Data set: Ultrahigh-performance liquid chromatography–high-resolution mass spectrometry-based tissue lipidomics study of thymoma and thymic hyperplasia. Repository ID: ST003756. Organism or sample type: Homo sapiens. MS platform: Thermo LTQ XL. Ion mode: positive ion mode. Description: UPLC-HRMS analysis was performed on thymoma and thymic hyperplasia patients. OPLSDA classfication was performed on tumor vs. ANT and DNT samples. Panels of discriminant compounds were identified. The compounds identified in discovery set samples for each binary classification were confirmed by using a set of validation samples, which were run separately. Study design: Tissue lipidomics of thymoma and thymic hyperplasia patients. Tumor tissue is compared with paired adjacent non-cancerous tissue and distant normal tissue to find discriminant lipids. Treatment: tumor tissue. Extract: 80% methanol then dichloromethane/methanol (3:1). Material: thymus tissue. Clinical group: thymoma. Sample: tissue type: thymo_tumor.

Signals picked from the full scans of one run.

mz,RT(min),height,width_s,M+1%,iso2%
875.636,16.96,1.1e4,6,107,-
875.849,16.98,6.3e4,6,24,-
196.794,16.98,5.5e4,9,-,-
853.723,16.98,3.0e4,13,-,-
225.203,16.98,2.2e4,7,48,-
874.554,16.98,2.2e4,7,169,-
875.048,16.98,1.6e4,8,-,-
618.125,16.98,1.5e4,8,-,-
874.517,16.98,1.4e4,5,165,-
922.730,16.98,1.4e4,10,-,-
874.489,16.98,1.2e4,5,154,-
918.808,16.98,1.2e4,9,-,-
875.174,16.98,1.2e4,6,166,-
857.761,16.98,8.7e3,5,-,-
215.410,16.98,6.6e3,4,-,-
875.699,16.99,5.9e4,5,39,-
218.699,16.99,4.7e4,7,31,-
283.741,16.99,3.8e4,8,-,-
905.752,16.99,3.7e4,11,-,-
198.682,16.99,3.2e4,7,-,-
904.842,16.99,3.0e4,8,-,-
875.922,16.99,2.5e4,7,-,-
218.950,16.99,2.5e4,7,-,-
198.679,16.99,2.2e4,7,-,-
874.412,16.99,1.9e4,7,-,-
429.254,16.99,1.8e4,9,-,-
212.195,16.99,1.6e4,8,-,-
849.690,16.99,1.4e4,8,-,-
957.866,16.99,1.4e4,8,-,-
225.453,16.99,1.4e4,7,-,-
241.457,16.99,1.4e4,8,-,-
198.686,16.99,1.4e4,12,-,-
958.875,16.99,1.4e4,8,85,-
869.698,16.99,1.3e4,9,-,-
875.462,16.99,1.2e4,7,136,-
196.873,16.99,1.1e4,8,-,-
874.442,16.99,1.0e4,6,-,-
198.675,16.99,9.8e3,9,-,-
315.371,16.99,9.6e3,9,-,-
196.713,16.99,9.5e3,7,-,-
840.745,16.99,9.4e3,8,-,-
221.915,16.99,9.2e3,7,-,-
190.781,16.99,8.3e3,9,-,-
280.527,16.99,7.7e3,6,-,-
938.813,16.99,7.5e3,13,-,-
867.323,16.99,7.3e3,6,-,-
212.446,16.99,7.2e3,8,-,-
198.694,16.99,6.5e3,13,-,-
198.670,16.99,5.8e3,9,-,-
879.737,17.01,8.1e4,10,63,20
103.205,17.01,6.4e4,12,-,-
901.851,17.01,4.6e4,7,85,31
196.792,17.01,4.2e4,5,-,-
895.711,17.01,4.1e4,8,57,-
849.806,17.01,3.7e4,7,-,-
875.884,17.01,3.1e4,6,-,-
875.724,17.01,2.7e4,8,46,-
849.725,17.01,2.5e4,6,-,-
965.816,17.01,1.8e4,7,-,-
901.873,17.01,1.7e4,8,-,-
875.061,17.01,1.3e4,5,-,-
1142.261,17.01,1.1e4,7,-,-
874.502,17.01,1.1e4,7,166,-
941.824,17.01,1.1e4,6,-,-
875.096,17.01,1.1e4,6,84,-
602.491,17.01,9.3e3,9,-,-
839.744,17.01,8.7e3,7,-,-
136.061,17.01,8.2e3,13,-,-
875.750,17.02,7.6e4,8,47,-
273.493,17.02,2.8e4,5,-,-
601.474,17.02,1.7e4,4,-,-
879.807,17.02,1.5e4,13,-,-
198.689,17.02,9.8e3,8,-,-
884.771,17.02,8.6e3,9,-,-
256.175,17.02,7.4e3,7,-,-
906.755,17.04,2.5e4,11,34,-
100.537,17.04,2.0e4,9,-,-
827.708,17.04,1.2e4,12,-,-
841.847,17.04,8.3e3,5,-,-
921.727,17.05,1.9e4,11,-,-
856.774,17.05,1.3e4,8,-,-
877.825,17.07,1.3e4,5,-,-
121.119,17.07,8.8e3,6,-,-
102.981,17.08,5.0e4,7,-,-
103.092,17.08,2.7e4,7,-,-
325.219,17.08,8.2e3,11,-,-
437.344,17.08,8.2e3,10,-,-
931.768,17.10,7.8e3,8,-,-
980.860,17.11,3.7e4,8,70,22
103.130,17.11,2.8e4,11,-,-
942.844,17.11,1.8e4,8,74,-
196.788,17.11,1.3e4,5,-,-
979.848,17.11,9.1e3,6,-,-
932.770,17.11,7.6e3,4,-,-
914.813,17.13,5.4e4,8,54,-
841.723,17.13,8.5e3,7,-,-
158.964,17.13,5.8e3,8,-,-
324.216,17.15,5.4e4,10,-,-
130.158,17.15,1.9e4,15,-,-
117.138,17.15,1.5e4,8,-,-
867.738,17.15,8.9e3,6,64,-
893.754,17.15,7.3e3,7,-,-
116.106,17.15,6.9e3,7,-,-
708.509,17.15,6.7e3,12,-,-
238.094,17.15,6.1e3,10,-,-
116.143,17.16,5.4e4,13,-,-
436.340,17.16,4.6e4,9,-,-
829.723,17.16,1.9e4,5,42,-
870.752,17.16,8.3e3,11,-,-
212.149,17.16,6.7e3,8,-,-
897.770,17.16,6.1e3,9,-,-
114.065,17.16,6.0e3,11,-,-
526.291,17.21,8.0e4,7,20,-
748.524,17.21,1.7e4,7,45,-
902.732,17.21,9.3e3,5,-,-
460.267,17.21,6.4e3,9,-,-
103.540,17.23,3.4e4,10,-,-
923.742,17.23,1.5e4,9,-,-
100.761,17.23,1.5e4,6,-,-
544.337,17.23,1.3e4,9,-,-
876.600,17.23,9.9e3,7,98,-
103.205,17.24,2.7e4,6,-,-
933.852,17.24,2.7e4,9,-,-
877.914,17.24,1.4e4,6,-,-
877.066,17.24,1.4e4,7,-,-
876.587,17.24,1.3e4,6,193,-
877.990,17.24,1.2e4,6,-,-
877.138,17.24,1.1e4,5,139,-
851.745,17.24,1.1e4,6,-,-
225.957,17.24,9.7e3,7,-,-
618.116,17.24,9.5e3,6,-,-
959.880,17.24,8.9e3,12,-,-
904.898,17.24,7.9e3,6,-,-
877.161,17.24,7.5e3,6,146,-
934.875,17.24,7.3e3,5,-,-
222.419,17.24,5.6e3,5,-,-
103.429,17.26,6.6e4,10,-,-
956.860,17.26,5.0e4,11,74,-
903.848,17.26,4.2e4,5,-,-
219.203,17.26,3.2e4,6,24,-
196.787,17.26,2.3e4,8,-,-
1152.925,17.26,2.0e4,10,91,30
219.453,17.26,1.6e4,7,-,-
225.707,17.26,1.5e4,7,-,-
960.892,17.26,1.4e4,6,-,-
103.316,17.26,1.3e4,7,-,-
876.574,17.26,1.1e4,5,226,-
877.173,17.26,1.1e4,6,164,-
226.209,17.26,9.1e3,8,-,-
219.328,17.26,8.8e3,6,-,-
928.804,17.26,6.5e3,5,-,-
198.673,17.26,5.9e3,7,-,-
577.427,17.26,5.6e3,8,-,-
881.753,17.27,7.4e4,10,66,19
904.799,17.27,4.8e4,8,-,-
907.767,17.27,3.6e4,10,63,26
897.727,17.27,2.8e4,9,73,18
273.493,17.27,2.4e4,7,-,-
198.680,17.27,1.8e4,5,-,-
854.793,17.27,1.7e4,4,-,-
903.760,17.27,1.2e4,8,88,-
924.744,17.27,1.1e4,7,-,-
920.823,17.27,9.9e3,7,-,-
577.481,17.27,9.6e3,8,-,-
904.912,17.27,9.1e3,7,-,-
267.982,17.27,7.6e3,16,-,-
946.840,17.27,7.1e3,11,-,-
871.714,17.27,6.9e3,9,-,-
196.869,17.27,6.6e3,11,-,-
524.656,17.27,6.3e3,8,-,-
545.341,17.27,5.8e3,6,-,-
876.869,17.29,4.1e4,6,62,32
876.713,17.29,4.0e4,5,62,-
876.900,17.29,3.9e4,5,-,-
196.790,17.29,3.6e4,9,-,-
855.739,17.29,3.5e4,8,53,-
879.836,17.29,2.6e4,7,-,-
198.683,17.29,2.4e4,5,-,-
876.698,17.29,2.1e4,8,63,-
876.945,17.29,1.9e4,4,82,-
902.725,17.29,1.8e4,6,77,42
876.964,17.29,1.6e4,4,-,-
902.916,17.29,1.6e4,7,-,-
859.770,17.29,1.5e4,6,-,-
902.706,17.29,1.1e4,6,-,-
212.699,17.29,1.0e4,6,-,-
884.802,17.29,9.9e3,6,54,-
934.858,17.29,9.7e3,7,-,-
876.502,17.29,9.2e3,5,123,-
315.361,17.29,8.0e3,5,-,-
877.188,17.29,7.4e3,5,167,-
750.540,17.30,8.5e4,6,48,9
858.788,17.30,2.1e4,5,65,-
933.868,17.30,1.5e4,14,-,-
958.872,17.30,1.4e4,11,-,-
906.812,17.30,9.5e3,7,-,-
198.688,17.30,7.2e3,7,-,-
102.091,17.32,8.2e4,36,-,-
196.791,17.32,2.4e4,8,-,-
881.823,17.32,1.5e4,8,-,-
794.731,17.32,1.4e4,9,-,-
198.686,17.32,1.3e4,10,-,-
931.876,17.32,9.4e3,4,-,-
830.729,17.32,5.6e3,5,-,-
832.774,17.33,1.2e4,5,-,-
776.556,17.33,8.3e3,10,-,-
886.816,17.33,5.8e3,8,-,-
572.254,17.35,8.6e3,7,-,-
980.860,17.35,7.0e3,8,76,-
982.877,17.38,1.1e4,9,59,-
478.291,17.38,1.1e4,8,-,-
916.829,17.40,5.1e4,8,59,-
944.859,17.40,2.0e4,8,58,21
504.306,17.43,1.4e4,7,21,-
726.542,17.43,6.8e3,7,-,-
880.800,17.43,5.9e3,7,-,-
873.727,17.45,6.5e3,7,58,-
857.754,17.46,2.1e4,7,65,16
526.290,17.48,1.7e4,7,29,-
834.788,17.48,7.9e3,15,-,-
958.877,17.50,8.8e4,7,64,17
103.429,17.50,2.4e4,7,-,-
103.540,17.50,1.2e4,5,-,-
198.689,17.51,6.2e3,9,-,-
879.769,17.51,6.1e3,5,-,-
103.653,17.53,5.7e4,7,-,-
103.764,17.53,3.2e4,7,-,-
909.784,17.53,3.2e4,7,57,19
778.572,17.53,1.2e4,11,48,-
909.854,17.53,1.2e4,7,28,-
925.759,17.53,9.6e3,7,76,29
984.892,17.53,7.1e3,8,78,-
100.762,17.54,7.3e4,7,-,-
100.874,17.54,2.7e4,6,-,-
883.769,17.54,2.7e4,7,46,-
879.850,17.54,1.1e4,6,-,-
1104.926,17.54,8.6e3,8,68,39
990.785,17.54,8.0e3,8,78,-
496.338,17.54,6.3e3,8,-,-
899.743,17.56,7.4e3,8,49,-
860.804,17.59,9.2e3,10,-,-
196.794,17.61,9.0e3,11,-,-
728.555,17.61,7.6e3,8,45,-
454.291,17.61,7.2e3,8,-,-
116.143,17.63,6.9e4,23,-,-
480.307,17.63,5.8e4,7,15,-
702.540,17.63,3.5e4,7,31,-
918.845,17.64,2.7e4,10,-,-
867.818,17.64,1.8e4,11,31,-
862.819,17.64,7.2e3,11,62,-
502.495,17.64,6.6e3,6,-,-
892.830,17.66,4.9e4,8,53,-
946.876,17.66,1.5e4,9,-,-
836.805,17.66,5.9e3,9,59,-
920.861,17.68,2.0e4,9,67,22
100.986,17.70,2.0e4,5,-,-
101.098,17.70,9.2e3,5,-,-
911.869,17.70,8.9e3,6,-,-
885.784,17.71,1.2e4,7,55,17
530.322,17.73,2.3e4,7,19,-
986.906,17.75,7.9e3,10,62,-
780.587,17.75,7.5e3,6,41,-
960.892,17.78,3.6e4,7,66,20
100.762,17.80,2.7e4,6,-,-
100.874,17.80,1.5e4,5,-,-
103.877,17.80,1.2e4,5,-,-
911.800,17.80,9.5e3,6,52,-
102.130,17.80,6.9e3,6,-,-
530.527,17.83,9.0e3,7,41,-
504.511,17.85,3.1e4,6,27,-
240.268,17.85,7.3e3,6,-,-
935.920,17.87,6.9e3,7,73,-
